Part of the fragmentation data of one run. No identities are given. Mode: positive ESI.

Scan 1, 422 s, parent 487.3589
133.099,22;
151.107,31;
167.143,25;
171.111,23;
173.085,22;
209.125,28;
211.095,387;
212.091,25;
249.088,24;
257.155,22;
265.223,26;
277.219,31;
295.165,31;
301.199,23;
444.436,21;
468.324,27;
471.337,25;
471.364,31;
485.277,48;
485.318,27;
485.424,23;
487.359,999

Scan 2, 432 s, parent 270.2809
111.122,74;
155.117,141;
170.121,97;
176.091,97;
195.150,72;
224.166,130;
227.142,83;
229.196,101;
229.238,60;
253.168,141;
256.082,112;
268.144,112;
270.280,999

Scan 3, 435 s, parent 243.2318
97.066,130;
103.081,51;
109.103,63;
114.097,125;
125.099,149;
128.106,95;
142.121,68;
143.113,119;
144.846,43;
164.147,82;
173.152,92;
178.089,47;
185.110,55;
188.140,55;
199.144,62;
200.197,70;
201.171,59;
243.228,999

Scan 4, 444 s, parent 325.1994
85.029,362;
91.047,486;
97.079,453;
99.088,389;
121.103,372;
126.075,313;
137.100,453;
145.105,356;
155.070,302;
173.099,329;
207.182,308;
227.208,394;
253.217,453;
269.128,313;
271.175,432;
279.229,497;
284.301,999;
289.173,302;
305.238,540;
305.259,437;
323.196,351;
323.217,329

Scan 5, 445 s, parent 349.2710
95.065,44;
99.036,43;
105.071,36;
111.038,38;
139.077,52;
147.121,53;
151.092,41;
170.152,36;
183.068,41;
189.152,61;
195.972,56;
215.190,56;
263.240,52;
292.230,41;
306.273,81;
308.276,37;
329.307,36;
330.307,51;
331.242,50;
347.274,45;
347.357,94;
349.270,999

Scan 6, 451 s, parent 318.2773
105.024,273;
111.121,249;
145.089,302;
149.054,351;
150.052,208;
238.120,204;
248.120,196;
263.232,196;
302.220,257;
316.236,208;
318.273,999

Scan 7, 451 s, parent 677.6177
118.088,139;
277.229,42;
295.228,88;
296.253,121;
296.294,692;
297.260,42;
297.294,163;
336.332,63;
337.102,221;
364.323,89;
365.137,399;
366.143,78;
382.332,999;
383.334,187;
675.405,42;
675.467,170

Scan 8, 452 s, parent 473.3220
128.074,56;
141.133,40;
143.106,47;
149.068,48;
176.135,45;
195.099,999;
195.190,42;
196.104,110;
208.134,41;
209.148,42;
232.106,52;
301.213,173;
302.190,67;
307.267,61;
309.290,43;
336.180,40;
367.350,46;
435.148,42;
457.339,51;
471.304,67;
471.340,122;
471.366,147

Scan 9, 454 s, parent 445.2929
139.000,120;
159.072,105;
166.123,115;
197.131,120;
259.158,108;
287.201,157;
300.046,99;
301.213,999;
302.215,117;
315.103,100;
333.096,124;
339.304,126;
389.149,97;
427.292,99;
427.340,262;
427.360,286;
443.193,99;
443.288,237;
443.317,267;
443.339,336;
443.399,99;
445.290,281

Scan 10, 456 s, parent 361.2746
105.032,295;
105.079,199;
123.037,376;
123.053,409;
124.058,251;
155.022,258;
159.025,199;
163.046,254;
163.075,966;
164.075,361;
165.113,170;
176.152,240;
178.142,188;
179.120,177;
189.101,317;
262.181,251;
287.144,188;
307.933,221;
337.235,192;
359.218,192;
359.261,999;
359.337,177

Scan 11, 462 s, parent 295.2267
81.069,365;
93.070,746;
98.109,365;
99.076,735;
120.093,392;
125.104,413;
135.115,704;
137.105,408;
151.109,671;
165.125,392;
177.123,381;
184.177,370;
189.107,607;
195.135,650;
221.158,387;
249.224,387;
275.211,413;
277.177,387;
277.213,988;
278.216,644;
279.214,784;
279.236,999

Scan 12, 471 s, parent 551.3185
98.062,18;
173.125,22;
236.164,20;
238.125,23;
253.171,19;
265.257,18;
270.210,19;
277.219,20;
338.277,23;
377.196,23;
393.195,18;
421.170,34;
449.252,60;
450.261,30;
451.263,23;
477.231,40;
486.348,22;
495.274,58;
548.385,24;
548.447,20;
549.373,322;
551.319,999

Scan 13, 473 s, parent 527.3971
93.061,47;
96.049,55;
125.102,95;
139.046,53;
171.105,109;
189.116,113;
208.089,44;
227.127,999;
228.133,73;
243.131,70;
245.080,51;
245.140,472;
277.214,78;
279.246,59;
339.295,351;
507.364,94;
508.335,62;
508.387,46;
509.382,862;
510.386,257;
525.373,94;
527.399,117

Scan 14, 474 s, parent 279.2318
81.064,471;
91.052,277;
95.088,999;
105.064,232;
107.081,316;
109.101,297;
111.122,541;
121.059,432;
121.088,413;
121.107,354;
135.121,284;
137.136,187;
173.111,123;
178.079,271;
181.157,232;
209.158,387;
233.080,284;
245.171,193;
261.218,387;
263.232,690;
277.221,181

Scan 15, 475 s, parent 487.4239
131.077,31;
149.118,30;
164.081,32;
168.122,34;
191.106,56;
191.178,30;
193.109,42;
213.173,32;
223.161,35;
224.096,45;
247.140,40;
285.170,30;
359.164,30;
365.278,35;
371.278,30;
419.344,46;
445.335,35;
470.376,51;
471.352,30;
477.288,34;
485.335,32;
487.425,999

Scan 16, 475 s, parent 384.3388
118.086,999;
119.089,49;
293.284,51;
338.341,95;
339.334,67;
366.338,188;
384.343,414

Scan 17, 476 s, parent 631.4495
193.125,128;
221.105,173;
235.134,265;
247.130,999;
277.222,131;
317.214,113;
318.210,205;
319.224,338;
333.210,136;
334.208,139;
335.218,339;
336.225,188;
337.223,147;
349.204,118;
350.206,109;
531.371,262;
613.476,115;
628.389,112;
629.388,179;
629.441,349;
629.579,103;
631.441,481

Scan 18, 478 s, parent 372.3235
77.037,840;
95.083,840;
99.064,477;
105.070,749;
123.097,829;
125.100,760;
143.094,443;
149.055,613;
163.078,420;
166.168,829;
182.159,522;
201.091,522;
211.208,999;
236.147,545;
239.241,386;
255.780,760;
277.246,397;
281.204,738;
355.207,454;
356.078,704;
370.297,533;
370.341,874

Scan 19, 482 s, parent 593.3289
95.084,200;
109.100,165;
125.098,134;
137.135,189;
163.111,241;
167.079,137;
174.132,147;
187.150,137;
197.139,145;
265.208,168;
277.216,261;
278.225,135;
279.235,738;
292.200,212;
293.211,443;
295.226,350;
296.224,165;
312.231,140;
317.247,132;
590.448,549;
591.453,523;
593.320,999

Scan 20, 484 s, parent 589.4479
111.117,235;
177.136,243;
189.112,278;
247.176,192;
251.166,283;
258.222,186;
259.204,251;
260.218,221;
266.146,203;
267.161,238;
277.205,421;
279.237,391;
293.226,211;
295.229,383;
306.225,270;
325.241,230;
335.207,321;
336.209,200;
461.348,192;
587.444,437;
587.494,351;
589.440,999

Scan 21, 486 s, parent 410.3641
82.062,74;
121.107,62;
127.074,48;
128.107,351;
146.119,999;
148.066,105;
170.043,76;
170.115,74;
182.150,71;
198.157,48;
238.229,71;
255.239,63;
265.262,54;
271.998,49;
273.213,49;
331.222,52;
331.280,52;
366.402,54;
374.302,52;
408.295,71;
408.356,50;
410.366,332

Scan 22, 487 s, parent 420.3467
127.081,270;
167.151,276;
179.138,299;
180.990,264;
247.158,224;
290.206,408;
303.227,207;
304.242,413;
308.263,201;
317.208,264;
322.244,264;
360.316,999;
361.234,195;
361.270,201;
361.294,408;
361.330,557;
362.333,230;
367.185,230;
400.296,212;
402.360,281;
404.242,276;
418.299,207

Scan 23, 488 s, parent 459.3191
95.085,265;
125.086,233;
150.092,308;
154.131,269;
166.119,257;
202.155,320;
203.178,450;
221.165,316;
243.212,407;
245.226,395;
295.272,261;
297.276,999;
298.272,245;
303.234,300;
305.237,257;
439.305,588;
439.346,367;
440.336,466;
443.263,237;
457.286,415;
457.341,600;
459.326,912

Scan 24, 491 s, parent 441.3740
95.079,94;
109.105,81;
114.094,86;
120.079,79;
161.107,86;
162.127,108;
178.171,89;
190.172,95;
191.180,139;
196.137,113;
212.994,82;
215.183,107;
232.199,82;
288.240,112;
337.273,81;
366.196,99;
394.359,70;
421.361,121;
425.359,74;
439.349,147;
439.381,137;
441.371,999

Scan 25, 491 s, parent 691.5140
117.097,74;
193.144,50;
233.176,60;
279.220,66;
291.208,55;
293.242,50;
295.230,75;
309.217,65;
313.194,49;
321.244,65;
339.354,52;
360.749,60;
389.244,92;
410.254,55;
410.283,84;
447.269,52;
563.379,76;
673.587,54;
674.531,49;
689.468,133;
689.542,73;
691.507,999

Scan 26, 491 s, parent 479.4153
86.063,205;
106.071,253;
109.108,205;
147.119,178;
185.120,268;
197.129,284;
197.168,205;
198.149,671;
199.155,221;
201.155,225;
215.169,999;
223.160,186;
229.164,233;
239.212,213;
240.216,205;
253.168,198;
285.194,194;
336.327,198;
476.397,245;
477.340,411;
477.396,229;
477.440,332

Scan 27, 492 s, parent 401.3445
86.101,197;
95.087,238;
110.110,227;
159.118,368;
163.075,223;
164.165,241;
168.141,204;
191.188,215;
203.858,200;
215.162,297;
229.146,197;
298.271,200;
299.172,252;
299.279,245;
300.302,282;
341.299,260;
365.331,409;
381.363,234;
399.239,223;
399.268,323;
399.306,873;
401.350,999

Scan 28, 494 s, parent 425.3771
97.099,351;
121.096,340;
125.062,286;
133.113,319;
134.983,405;
143.076,481;
157.083,281;
171.109,275;
179.136,367;
180.985,637;
191.180,302;
205.196,302;
227.176,308;
231.209,432;
252.283,292;
272.178,275;
299.277,270;
387.136,281;
406.343,443;
407.370,497;
410.340,383;
425.372,999

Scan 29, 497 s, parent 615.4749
196.178,210;
201.165,278;
225.124,219;
229.123,251;
231.137,298;
255.213,254;
269.227,210;
299.199,213;
317.207,346;
318.209,369;
319.230,393;
321.235,239;
335.227,541;
337.238,372;
427.358,239;
504.379,234;
597.488,502;
598.483,239;
612.423,417;
613.382,304;
613.434,910;
613.462,999

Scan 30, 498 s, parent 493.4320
86.099,103;
111.074,52;
111.101,53;
139.113,53;
150.968,45;
173.116,48;
179.147,68;
181.165,61;
185.137,47;
212.103,58;
212.157,64;
213.138,55;
213.173,45;
221.111,52;
229.191,999;
230.195,171;
258.253,47;
473.358,49;
491.336,79;
491.394,105;
491.445,56;
493.433,885

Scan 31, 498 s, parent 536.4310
127.101,119;
142.087,133;
147.118,119;
155.105,164;
163.149,156;
170.115,263;
170.193,232;
184.115,119;
189.118,247;
214.170,123;
224.171,184;
224.200,999;
225.210,358;
242.207,911;
258.158,151;
258.200,307;
277.215,451;
278.209,162;
279.234,219;
295.218,300;
533.377,142;
534.387,210

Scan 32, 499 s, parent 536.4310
88.111,186;
93.066,138;
95.080,152;
109.100,207;
179.139,146;
189.096,140;
189.117,237;
224.202,999;
225.204,290;
242.154,144;
242.213,604;
243.216,231;
256.187,182;
258.205,263;
277.218,484;
278.193,144;
278.224,156;
279.234,176;
335.238,140;
533.492,170;
534.390,160;
534.433,158

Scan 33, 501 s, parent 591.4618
121.103,218;
207.142,241;
221.119,190;
251.206,226;
277.185,186;
277.214,924;
278.220,198;
279.210,425;
279.232,292;
288.197,224;
295.222,611;
296.233,182;
297.240,196;
306.204,369;
309.240,171;
333.240,177;
335.222,346;
588.419,209;
589.371,310;
589.438,999;
589.534,192;
591.463,911

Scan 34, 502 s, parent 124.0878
123.059,76;
123.965,128;
124.027,112;
124.087,999

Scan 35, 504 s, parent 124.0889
123.041,101;
123.093,220;
124.062,30;
124.091,999

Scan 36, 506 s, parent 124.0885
93.076,157;
115.970,99;
124.088,999

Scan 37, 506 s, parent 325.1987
157.961,18;
184.160,40;
213.164,40;
235.132,34;
237.154,72;
253.084,38;
256.265,143;
262.033,48;
269.132,40;
284.918,50;
285.178,60;
285.301,45;
323.269,35;
323.316,65;
325.197,999

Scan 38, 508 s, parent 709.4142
177.106,26;
277.227,43;
365.138,96;
365.316,28;
421.139,29;
449.225,34;
523.222,43;
653.342,57;
706.531,31;
706.594,47;
707.392,626;
707.535,28;
707.588,32;
709.409,999

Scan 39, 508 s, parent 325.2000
90.096,165;
95.089,785;
97.104,640;
147.119,359;
167.132,659;
181.024,407;
187.074,485;
206.192,388;
237.151,621;
256.205,669;
256.241,999;
256.258,873;
257.258,495;
258.970,446;
263.187,475;
306.248,301;
308.220,339;
321.086,291;
323.248,504

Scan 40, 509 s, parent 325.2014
88.112,65;
93.069,96;
207.138,75;
207.217,47;
243.214,63;
254.758,15;
256.173,46;
256.251,137;
257.273,106;
279.231,16;
291.192,84;
294.268,73;
295.214,82;
307.233,34;
309.125,61;
309.206,69;
312.773,14;
323.195,49;
323.312,124;
325.202,999

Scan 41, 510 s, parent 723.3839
305.249,28;
337.114,31;
425.042,21;
443.085,33;
481.130,33;
499.148,47;
521.283,41;
555.208,30;
593.267,23;
594.278,22;
611.243,54;
611.277,52;
667.319,102;
668.321,32;
668.364,42;
720.482,21;
720.525,52;
721.368,23;
721.443,30;
721.522,22;
721.588,23;
723.390,999

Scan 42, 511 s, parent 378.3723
82.992,90;
126.039,79;
135.120,81;
154.122,75;
170.154,123;
184.160,216;
224.205,98;
226.217,99;
238.212,70;
248.243,68;
249.147,89;
251.193,81;
273.258,113;
289.166,113;
310.306,81;
320.210,76;
322.273,50;
322.305,51;
324.313,70;
361.339,50;
376.281,93;
378.369,999

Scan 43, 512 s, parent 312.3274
123.120,59;
147.067,74;
149.065,84;
161.138,58;
165.134,80;
169.121,79;
207.118,82;
229.221,35;
239.148,38;
256.270,105;
277.189,30;
293.208,199;
297.228,94;
310.322,38;
310.813,37;
312.328,999

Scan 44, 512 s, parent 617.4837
117.094,58;
187.146,45;
205.126,73;
209.109,49;
227.119,81;
247.128,94;
269.252,46;
285.248,47;
315.258,45;
317.220,55;
319.237,59;
322.284,45;
335.223,153;
336.183,48;
338.255,49;
445.405,56;
557.420,66;
614.421,47;
614.515,57;
615.343,61;
615.455,443;
617.479,999

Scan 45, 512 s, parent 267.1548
96.085,184;
163.148,96;
231.200,191;
236.242,69;
251.201,168;
265.261,210;
267.157,999

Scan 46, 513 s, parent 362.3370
95.092,285;
98.063,233;
105.037,136;
105.075,402;
163.075,519;
163.119,285;
181.133,279;
243.108,999;
327.306,240;
345.286,272;
360.292,292;
360.336,344

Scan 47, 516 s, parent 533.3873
93.074,160;
95.085,215;
120.079,193;
177.077,144;
179.144,215;
193.163,174;
210.192,152;
248.164,179;
253.175,179;
277.217,220;
279.232,215;
293.229,168;
308.717,217;
312.242,190;
315.286,155;
382.216,147;
392.288,155;
519.409,155;
530.399,193;
531.394,261;
531.442,204;
533.381,999

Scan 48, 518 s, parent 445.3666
97.098,461;
119.090,411;
121.100,368;
132.100,418;
135.121,390;
167.072,546;
171.115,468;
173.133,468;
205.125,383;
213.019,361;
215.188,347;
233.222,397;
245.230,411;
259.040,361;
317.160,397;
371.175,404;
391.309,425;
394.935,368;
403.325,489;
427.357,730;
427.384,397;
443.338,999

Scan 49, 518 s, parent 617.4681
91.056,44;
171.117,46;
217.144,50;
227.115,49;
275.170,45;
278.207,44;
281.155,47;
304.274,58;
317.186,53;
318.256,53;
323.249,44;
333.198,119;
335.168,53;
335.212,345;
431.240,47;
602.483,67;
614.368,49;
614.459,66;
615.429,325;
615.479,280;
615.557,57;
617.471,999

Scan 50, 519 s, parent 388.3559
105.072,456;
111.104,84;
122.084,131;
122.108,180;
175.111,110;
217.153,44;
225.134,87;
255.203,65;
279.088,70;
284.295,115;
301.292,42;
368.283,96;
368.386,84;
386.347,182;
388.352,999

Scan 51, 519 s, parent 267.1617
183.036,254;
248.127,909;
251.203,999

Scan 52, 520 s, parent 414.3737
86.086,182;
97.105,227;
100.080,227;
105.072,999;
114.100,162;
121.071,178;
122.096,535;
123.103,172;
127.110,224;
130.046,253;
161.138,182;
205.166,133;
217.157,133;
235.219,169;
237.209,149;
247.241,123;
269.225,146;
313.184,172;
342.355,123;
395.366,133;
396.337,159;
398.305,133

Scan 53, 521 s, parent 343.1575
105.038,216;
109.104,86;
138.090,74;
163.015,82;
163.078,999;
164.075,55;
185.138,132;
214.188,130;
219.091,86;
270.290,86;
283.243,70;
285.307,93;
341.250,95;
341.268,113;
341.305,97;
341.353,123

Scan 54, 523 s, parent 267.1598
251.168,117;
267.158,999

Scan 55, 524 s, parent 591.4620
147.078,169;
207.123,220;
214.119,135;
217.164,161;
245.218,122;
251.127,181;
252.210,157;
275.204,155;
277.202,304;
281.195,147;
281.249,122;
291.235,171;
293.218,226;
308.208,141;
309.222,149;
310.272,192;
395.358,147;
588.435,145;
588.520,253;
589.463,302;
589.510,216;
591.459,999

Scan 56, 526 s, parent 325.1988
139.106,887;
203.179,999;
209.121,824;
211.068,612;
238.227,537;
256.253,587;
257.256,400;
269.137,524;
285.283,699;
286.242,437;
291.193,412;
305.203,999;
308.204,749;
323.154,749;
323.178,562;
323.301,874

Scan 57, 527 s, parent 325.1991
152.096,32;
183.035,24;
191.882,17;
194.101,53;
196.214,56;
210.114,45;
213.046,44;
238.172,58;
238.221,26;
239.122,73;
256.266,50;
271.238,52;
273.911,16;
278.209,47;
305.238,33;
323.175,48;
323.260,53;
325.201,999

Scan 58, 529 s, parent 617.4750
131.093,33;
195.099,69;
223.156,34;
235.126,87;
280.228,33;
291.200,37;
300.297,40;
303.240,36;
308.273,47;
315.133,39;
319.228,78;
323.287,67;
335.220,263;
335.267,51;
336.224,37;
339.212,34;
435.366,33;
597.427,39;
614.458,34;
615.458,153;
615.545,34;
617.472,999

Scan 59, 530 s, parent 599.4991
115.053,417;
138.139,454;
156.110,748;
180.101,392;
185.117,478;
185.133,386;
209.163,362;
210.180,435;
221.154,380;
243.043,411;
261.245,423;
277.240,405;
279.277,472;
285.243,447;
313.214,368;
319.211,699;
357.291,374;
395.382,521;
453.415,398;
562.436,362;
597.425,999;
597.460,895

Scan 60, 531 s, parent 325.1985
170.186,36;
183.145,32;
207.064,17;
211.071,38;
215.092,23;
269.112,50;
270.279,72;
279.229,41;
306.315,17;
323.138,35;
323.278,52;
325.200,999

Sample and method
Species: Homo sapiens
Acquired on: maXis
Treatment: decomposition of donor body outdoors
Method: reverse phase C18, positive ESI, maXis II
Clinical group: deceased
Extract: 80% methanol
Material: skin swab
Study: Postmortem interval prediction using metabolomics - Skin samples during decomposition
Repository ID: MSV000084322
